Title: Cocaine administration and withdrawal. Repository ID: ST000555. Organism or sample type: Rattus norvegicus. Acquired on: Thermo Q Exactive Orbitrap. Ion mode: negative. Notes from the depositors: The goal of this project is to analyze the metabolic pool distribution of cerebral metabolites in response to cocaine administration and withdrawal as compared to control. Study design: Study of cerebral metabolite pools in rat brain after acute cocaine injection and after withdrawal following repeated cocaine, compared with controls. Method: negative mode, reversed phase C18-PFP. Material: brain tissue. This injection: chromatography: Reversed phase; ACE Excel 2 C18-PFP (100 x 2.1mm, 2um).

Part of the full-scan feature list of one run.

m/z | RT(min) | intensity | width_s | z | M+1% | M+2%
389.0 | 0.65 | 3.0e4 | 4 | - | - | -
722.9 | 0.65 | 2.8e4 | 3 | 1 | 56 | -
428.9 | 0.65 | 2.8e4 | 4 | - | - | -
917.3 | 0.65 | 2.8e4 | 2 | - | - | -
602.7 | 0.65 | 2.6e4 | 3 | - | - | -
126.1 | 0.65 | 2.5e4 | 2 | - | - | -
330.0 | 0.65 | 2.5e4 | 5 | - | - | -
622.9 | 0.65 | 2.5e4 | 4 | - | - | -
628.0 | 0.65 | 2.5e4 | 3 | - | - | -
391.9 | 0.65 | 2.4e4 | 3 | - | - | -
761.7 | 0.65 | 2.2e4 | 2 | - | - | -
371.0 | 0.65 | 2.2e4 | 4 | - | - | -
492.0 | 0.65 | 2.2e4 | 4 | - | - | -
182.1 | 0.65 | 2.1e4 | 4 | - | - | -
482.0 | 0.65 | 2.1e4 | 4 | - | - | -
447.8 | 0.65 | 2.1e4 | 5 | - | - | -
638.9 | 0.65 | 2.1e4 | 4 | - | - | -
694.2 | 0.65 | 2.1e4 | 3 | - | - | -
660.9 | 0.65 | 1.9e4 | 6 | - | - | -
435.0 | 0.65 | 1.9e4 | 4 | - | - | -
691.2 | 0.65 | 1.9e4 | 4 | - | - | -
768.1 | 0.65 | 1.9e4 | 3 | - | - | -
710.8 | 0.65 | 1.8e4 | 5 | - | - | -
764.7 | 0.65 | 1.6e4 | 5 | - | - | -
545.0 | 0.65 | 1.6e4 | 4 | - | - | -
328.1 | 0.65 | 1.6e4 | 6 | - | - | -
829.7 | 0.65 | 1.5e4 | 4 | - | - | -
460.9 | 0.65 | 1.5e4 | 4 | - | - | -
620.9 | 0.65 | 1.4e4 | 4 | - | - | -
488.8 | 0.66 | 3.9e4 | 2 | - | - | -
798.2 | 0.66 | 3.7e4 | 4 | - | - | -
613.7 | 0.66 | 3.4e4 | 1 | - | - | -
329.8 | 0.66 | 3.4e4 | 3 | - | - | -
914.4 | 0.66 | 3.3e4 | 2 | - | - | -
351.9 | 0.66 | 3.3e4 | 3 | - | - | -
183.1 | 0.66 | 3.2e4 | 4 | - | - | -
851.6 | 0.66 | 3.2e4 | 3 | - | - | -
634.8 | 0.66 | 3.1e4 | 4 | 1 | 55 | -
456.0 | 0.66 | 2.8e4 | 4 | - | - | -
874.6 | 0.66 | 2.8e4 | 2 | - | - | -
